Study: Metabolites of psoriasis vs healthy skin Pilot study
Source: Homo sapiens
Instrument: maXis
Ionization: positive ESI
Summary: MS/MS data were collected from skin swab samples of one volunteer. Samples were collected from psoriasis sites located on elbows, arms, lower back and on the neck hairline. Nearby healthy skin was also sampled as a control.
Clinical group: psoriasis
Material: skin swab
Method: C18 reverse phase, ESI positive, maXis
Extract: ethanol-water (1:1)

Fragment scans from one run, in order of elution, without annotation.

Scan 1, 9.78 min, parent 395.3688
Dominant (>60%): 157.099; 158.965; 285.298; 395.370 | Major (25-60%): 90.975; 95.087; 110.100; 132.998; 133.104; 145.102; 146.108; 147.117; 154.163; 159.114; 159.139; 190.031; 199.145; 249.969; 274.002; 350.188; 350.877; 379.307

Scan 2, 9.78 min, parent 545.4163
Dominant (>60%): 111.081; 543.380; 545.412 | Major (25-60%): 101.059; 105.069; 167.109; 170.962; 195.142; 206.895; 206.932; 209.191; 227.212; 233.112; 234.126; 235.130; 239.046; 263.169; 293.941; 316.842; 374.875; 377.891; 498.816

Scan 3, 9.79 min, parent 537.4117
Dominant (>60%): 537.412 | Minor (5-25%): 96.926; 133.997; 141.054; 151.073; 167.103; 175.020; 185.890; 190.900; 203.089; 254.182; 273.146; 319.767; 367.033; 446.719; 468.788; 505.471; 519.126; 521.462; 534.342; 534.417; 534.466

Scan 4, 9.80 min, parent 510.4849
Dominant (>60%): 264.268; 492.478 | Major (25-60%): 236.239; 250.253; 265.270; 282.281; 493.481 | Minor (5-25%): 142.934; 212.105; 226.840; 238.913; 250.909; 251.255; 253.273; 255.254; 258.004; 264.163; 266.112; 283.276; 469.378; 474.466; 475.469

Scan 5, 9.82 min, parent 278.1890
Dominant (>60%): 278.189 | Major (25-60%): 82.942; 91.052; 111.979; 117.068; 165.069; 178.076; 179.082; 184.889; 203.086; 204.107; 205.097; 208.891; 218.106; 234.134; 237.159 | Minor (5-25%): 99.051; 189.896; 191.087; 192.869; 233.137; 239.089

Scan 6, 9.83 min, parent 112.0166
Dominant (>60%): 87.973 | Major (25-60%): 89.004; 109.097

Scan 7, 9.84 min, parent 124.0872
Dominant (>60%): 124.087 | Minor (5-25%): 83.058

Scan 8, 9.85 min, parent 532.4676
Dominant (>60%): 532.467 | Major (25-60%): 195.137; 226.951; 278.854; 362.925 | Minor (5-25%): 90.976; 202.037; 226.991; 234.811; 252.856; 255.067; 267.151; 282.902; 293.148; 349.809; 393.200; 420.878; 485.349; 485.450; 485.818; 514.824; 515.447

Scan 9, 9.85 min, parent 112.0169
Dominant (>60%): 97.004; 100.013; 108.012; 110.013 | Major (25-60%): 110.061

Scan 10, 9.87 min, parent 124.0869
Dominant (>60%): 124.087 | Minor (5-25%): 123.069; 123.092; 123.966; 124.039 | Trace (<5%): 124.108

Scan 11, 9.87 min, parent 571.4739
Dominant (>60%): 411.361 | Major (25-60%): 113.932; 141.162; 184.890; 243.170; 261.145; 262.155; 298.286; 301.954; 312.831; 324.804; 357.913; 360.890; 365.790; 397.370; 400.805; 412.362; 413.375; 436.797; 539.461; 556.497; 569.443

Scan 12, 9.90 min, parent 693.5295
Dominant (>60%): 133.083; 173.153; 175.133; 214.154; 255.242; 685.019; 691.150 | Major (25-60%): 115.132; 184.076; 226.949; 239.123; 262.248; 273.186; 282.267; 305.244; 335.925; 357.319; 460.518; 541.943; 558.872; 686.012; 688.009

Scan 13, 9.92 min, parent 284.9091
Dominant (>60%): 116.975; 200.117; 216.930; 267.102; 283.273 | Major (25-60%): 218.917 | Minor (5-25%): 242.154

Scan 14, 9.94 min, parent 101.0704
Dominant (>60%): 101.072 | Minor (5-25%): 88.020 | Trace (<5%): 97.029

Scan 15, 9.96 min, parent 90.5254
Dominant (>60%): 88.023 | Major (25-60%): 79.018 | Minor (5-25%): 80.019; 87.016; 87.889; 87.999; 88.050; 89.024 | Trace (<5%): 81.014; 87.861; 88.955; 89.002

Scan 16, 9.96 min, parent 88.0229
Dominant (>60%): 74.936; 77.017; 79.015; 88.022

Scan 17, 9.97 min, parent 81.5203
Dominant (>60%): 79.017 | Major (25-60%): 78.971 | Minor (5-25%): 79.084

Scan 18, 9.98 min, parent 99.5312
Dominant (>60%): 88.023; 97.010 | Major (25-60%): 79.018; 87.004; 88.004; 97.027 | Minor (5-25%): 78.998; 89.001; 89.024; 91.007; 95.979; 96.009; 98.007

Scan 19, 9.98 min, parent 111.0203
Dominant (>60%): 97.009; 109.019 | Major (25-60%): 87.003; 88.003; 88.022; 96.010; 97.027; 99.014; 100.013; 106.014 | Minor (5-25%): 79.000; 79.019; 89.001; 90.009; 98.009; 98.963; 101.009; 102.032; 107.012; 111.019

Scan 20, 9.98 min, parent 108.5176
Dominant (>60%): 87.003; 96.008; 98.012 | Major (25-60%): 90.947; 95.011; 97.030; 99.013; 105.012 | Minor (5-25%): 86.004; 89.961; 98.883; 99.093; 100.045; 102.921

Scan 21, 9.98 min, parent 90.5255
Dominant (>60%): 88.022 | Major (25-60%): 79.017 | Minor (5-25%): 86.015; 87.902 | Trace (<5%): 88.863

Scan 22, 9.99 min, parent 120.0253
Dominant (>60%): 84.960 | Major (25-60%): 88.020; 102.015; 102.037; 102.969; 109.022; 112.016; 115.962; 120.023 | Minor (5-25%): 97.010; 111.022; 112.977; 117.956; 117.975

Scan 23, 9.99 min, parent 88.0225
Dominant (>60%): 86.004; 88.024

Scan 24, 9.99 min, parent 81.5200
Dominant (>60%): 79.018 | Minor (5-25%): 79.203

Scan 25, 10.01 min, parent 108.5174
Dominant (>60%): 87.004 | Major (25-60%): 90.947; 96.010; 98.013 | Minor (5-25%): 77.999; 81.052; 81.936; 82.994; 86.005; 92.953; 95.011; 96.941; 97.970; 99.014; 104.016; 104.992; 105.015; 107.012 | Trace (<5%): 91.946; 100.029; 100.098; 106.056

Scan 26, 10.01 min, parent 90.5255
Dominant (>60%): 88.022 | Major (25-60%): 79.018; 87.006; 88.002 | Minor (5-25%): 81.946; 88.108; 89.004 | Trace (<5%): 86.912

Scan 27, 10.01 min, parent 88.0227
Dominant (>60%): 77.000; 79.014; 81.998 | Major (25-60%): 76.930
